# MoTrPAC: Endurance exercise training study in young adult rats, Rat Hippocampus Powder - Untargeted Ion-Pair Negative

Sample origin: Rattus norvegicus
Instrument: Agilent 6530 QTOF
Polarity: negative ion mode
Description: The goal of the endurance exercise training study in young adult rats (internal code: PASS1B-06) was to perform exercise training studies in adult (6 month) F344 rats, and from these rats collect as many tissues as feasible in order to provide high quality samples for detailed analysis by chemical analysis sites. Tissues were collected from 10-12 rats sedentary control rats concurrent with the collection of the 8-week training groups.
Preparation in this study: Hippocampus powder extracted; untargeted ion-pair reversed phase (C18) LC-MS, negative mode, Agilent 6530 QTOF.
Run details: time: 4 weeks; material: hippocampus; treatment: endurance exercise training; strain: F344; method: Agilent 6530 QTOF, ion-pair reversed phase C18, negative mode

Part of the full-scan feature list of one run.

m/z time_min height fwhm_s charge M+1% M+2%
980.016 0.95 2.7e5 4 1 23 5
982.991 0.95 2.6e4 3 1 21 -
1037.930 0.95 2.2e4 3 1 27 -
955.972 0.95 2.0e4 4 1 18 33
965.998 0.95 5.4e3 4 - - -
958.954 1.03 3.0e4 5 - - -
1122.964 1.03 1.1e4 5 1 36 -
667.008 1.03 6.0e3 5 - - -
479.014 1.08 1.5e4 4 - - -
494.989 1.08 8.7e3 5 - - -
463.038 1.08 8.3e3 4 - - -
381.030 1.08 5.2e3 5 - - -
845.016 1.10 1.4e4 5 - - -
1120.858 1.10 1.1e4 5 - - -
634.942 1.10 6.0e3 5 - - -
614.967 1.12 1.4e5 5 1 15 32
712.950 1.12 1.4e5 5 1 18 38
696.975 1.12 1.3e5 5 1 20 34
794.958 1.12 1.2e5 5 1 20 43
141.026 1.12 1.2e5 6 1 5 -
810.933 1.12 1.1e5 5 1 23 51
598.992 1.12 9.7e4 5 1 16 27
892.941 1.12 9.5e4 5 1 24 48
630.942 1.12 9.4e4 5 1 18 36
778.983 1.12 8.4e4 5 1 20 34
876.966 1.12 7.5e4 5 1 24 42
516.984 1.12 7.3e4 5 1 15 28
728.925 1.12 7.3e4 5 1 21 50
908.916 1.12 7.0e4 5 1 25 57
434.975 1.12 6.9e4 5 1 12 22
990.924 1.12 6.8e4 5 1 32 60
532.959 1.12 6.6e4 5 - - -
974.949 1.12 6.6e4 5 1 27 50
419.001 1.12 6.5e4 5 1 14 18
681.000 1.12 6.4e4 5 1 18 27
826.908 1.12 5.4e4 5 1 21 59
1072.932 1.12 5.3e4 5 1 37 59
1006.899 1.12 4.8e4 5 1 30 65
1088.907 1.12 4.8e4 5 1 37 69
501.009 1.12 4.5e4 5 1 15 20
321.018 1.12 4.4e4 5 - - -
336.993 1.12 4.4e4 5 1 14 18
157.001 1.12 4.3e4 6 - - -
958.974 1.12 4.2e4 5 - - -
583.017 1.12 4.1e4 5 1 19 21
860.991 1.12 3.9e4 5 1 26 38
1056.957 1.12 3.7e4 5 1 33 50
1170.915 1.12 3.5e4 5 1 50 77
763.008 1.12 3.5e4 5 1 22 30
1154.939 1.12 3.2e4 5 1 43 64
924.891 1.12 3.1e4 5 1 23 67
1186.890 1.12 2.9e4 7 1 39 87
1104.883 1.12 2.8e4 5 1 33 76
646.917 1.12 2.8e4 5 1 15 47
450.950 1.12 2.7e4 5 1 13 30
305.042 1.12 2.3e4 5 1 9 -
534.958 1.12 2.3e4 5 1 18 15
548.934 1.12 2.2e4 5 1 16 39
1040.981 1.12 2.1e4 5 - - -
1138.964 1.12 2.0e4 5 1 48 54
744.900 1.12 2.0e4 5 1 21 -
239.009 1.12 2.0e4 5 - - -
352.967 1.12 1.9e4 5 - - -
942.999 1.12 1.8e4 5 1 26 46
960.974 1.12 1.8e4 5 - - -
1022.874 1.12 1.7e4 5 1 33 -
223.034 1.12 1.7e4 5 - - -
59.018 1.12 1.5e4 10 - - -
485.034 1.12 1.5e4 5 1 20 14
814.933 1.12 1.2e4 5 1 21 -
842.883 1.12 1.2e4 5 - - -
994.924 1.12 1.1e4 5 1 25 16
896.941 1.12 1.1e4 5 1 22 -
1122.987 1.12 1.1e4 5 1 39 44
912.917 1.12 1.0e4 5 1 25 -
716.949 1.12 9.9e3 5 1 24 -
1130.912 1.12 9.4e3 5 1 59 -
798.958 1.12 9.1e3 5 - - -
1010.898 1.12 8.7e3 6 1 28 -
1122.857 1.12 8.5e3 5 - - -
830.900 1.12 8.3e3 8 - - -
1174.915 1.12 7.7e3 9 1 31 -
927.023 1.12 7.3e3 5 - - -
1024.929 1.12 7.2e3 4 - - -
1108.883 1.12 7.2e3 7 1 41 -
1163.924 1.12 7.2e3 7 1 85 35
844.882 1.12 6.8e3 5 - - -
1121.915 1.12 6.7e3 5 - - -
1032.927 1.12 6.3e3 5 1 69 -
928.886 1.12 6.0e3 7 - - -
1178.902 1.12 6.0e3 7 - - -
618.966 1.12 5.9e3 5 - - -
1129.912 1.12 5.8e3 6 - - -
700.970 1.12 5.7e3 11 - - -
1023.932 1.12 5.5e3 6 - - -
1162.927 1.12 5.5e3 8 - - -
354.967 1.12 5.5e3 5 - - -
1172.415 1.12 5.3e3 7 1 74 -
1080.921 1.12 5.3e3 7 - - -
254.984 1.12 5.3e3 5 - - -
1146.884 1.12 5.2e3 5 1 71 -
403.026 1.13 3.3e4 5 1 14 10
1042.980 1.13 1.1e4 5 1 30 25
567.042 1.13 9.7e3 5 - - -
732.924 1.13 8.7e3 5 - - -
387.051 1.13 8.1e3 5 - - -
1179.906 1.13 8.0e3 5 - - -
1114.936 1.13 7.2e3 5 1 73 -
940.866 1.13 6.9e3 6 - - -
1040.911 1.13 6.1e3 5 1 62 -
1162.914 1.13 5.3e3 11 - - -
325.126 1.22 7.3e3 3 - - -
145.062 1.23 5.2e4 4 1 6 -
402.165 1.23 2.5e4 4 - - -
214.049 1.23 1.4e4 4 - - -
471.151 1.23 7.7e3 4 - - -
659.267 1.23 6.0e3 3 - - -
381.111 1.25 6.3e4 5 1 13 8
631.138 1.25 4.7e4 5 - - -
756.154 1.25 4.2e4 5 - - -
964.136 1.25 1.9e4 3 - - -
839.121 1.25 1.6e4 4 - - -
589.092 1.25 1.5e4 5 1 21 -
971.209 1.25 1.4e4 3 - - -
79.958 1.25 1.1e4 8 - - -
721.180 1.25 1.1e4 4 - - -
846.194 1.25 1.0e4 3 - - -
758.152 1.25 1.0e4 4 - - -
660.156 1.25 6.1e3 4 - - -
499.052 1.26 5.1e4 4 1 11 16
749.080 1.26 3.9e4 3 - - -
881.167 1.26 3.4e4 4 - - -
624.066 1.26 3.1e4 4 - - -
1006.181 1.26 2.9e4 4 - - -
506.124 1.26 2.0e4 5 - - -
751.078 1.26 1.2e4 3 - - -
626.063 1.26 9.5e3 4 - - -
1125.127 1.26 6.1e3 3 - - -
249.023 1.28 1.1e5 6 1 7 9
630.121 1.28 5.0e4 4 - - -
505.106 1.28 4.4e4 5 - - -
755.135 1.28 2.9e4 4 - - -
637.192 1.28 2.6e4 4 - - -
887.220 1.28 2.5e4 3 - - -
762.207 1.28 2.0e4 4 - - -
761.190 1.28 1.8e4 3 - - -
720.162 1.28 8.8e3 4 - - -
595.148 1.28 6.5e3 5 - - -
374.037 1.28 5.6e3 5 - - -
124.008 1.30 9.6e4 9 1 4 6
636.176 1.30 4.2e4 4 - - -
511.161 1.30 4.0e4 6 1 20 12
892.260 1.30 2.5e4 4 1 73 -
898.315 1.30 2.2e4 5 1 42 27
767.246 1.30 1.6e4 5 - - -
643.249 1.30 1.3e4 5 1 29 9
380.092 1.30 1.3e4 5 - - -
768.261 1.30 1.2e4 4 - - -
1154.399 1.30 9.3e3 3 1 73 40
1023.328 1.30 9.1e3 5 - - -
339.063 1.30 6.7e3 6 1 13 -
773.300 1.31 2.6e4 5 1 33 -
904.369 1.31 1.9e4 5 - - -
905.384 1.31 1.8e4 5 1 36 13
1160.453 1.31 1.7e4 4 1 65 30
1166.507 1.31 1.7e4 5 1 60 -
387.164 1.31 1.3e4 7 - - -
642.230 1.31 1.0e4 5 - - -
1035.439 1.31 8.3e3 5 1 60 31
1029.385 1.31 7.1e3 4 1 70 -
779.355 1.33 1.6e5 5 1 33 12
1172.563 1.33 6.4e4 4 1 52 22
648.286 1.33 4.2e4 5 1 32 10
1178.617 1.33 3.0e4 4 1 49 17
386.147 1.33 2.9e4 5 - - -
654.340 1.33 2.8e4 5 1 27 5
517.216 1.33 2.5e4 5 1 26 7
392.201 1.33 2.4e4 4 1 15 -
785.409 1.33 2.4e4 4 1 33 -
261.132 1.33 1.6e4 5 1 14 -
255.077 1.33 1.6e4 5 - - -
523.272 1.33 1.4e4 4 1 25 -
88.041 1.33 1.4e4 5 - - -
910.424 1.33 1.4e4 4 1 65 20
916.479 1.33 8.3e3 4 1 43 -
1047.548 1.33 5.9e3 4 1 53 -
130.063 1.35 2.2e4 5 - - -
851.401 1.35 9.2e3 4 - - -
585.217 1.40 1.2e4 3 1 17 -
307.074 1.40 5.5e3 4 - - -
595.167 1.41 8.4e3 5 1 20 -
726.236 1.41 7.1e3 4 - - -
637.213 1.41 5.9e3 4 1 20 -
281.031 1.43 2.4e4 13 1 6 -
464.097 1.43 1.8e4 12 - - -
140.012 1.43 1.6e4 15 - - -
736.185 1.43 1.1e4 5 1 19 6
323.078 1.43 1.1e4 11 - - -
877.206 1.43 6.9e3 5 1 28 -
78.960 1.50 6.4e3 16 - - -
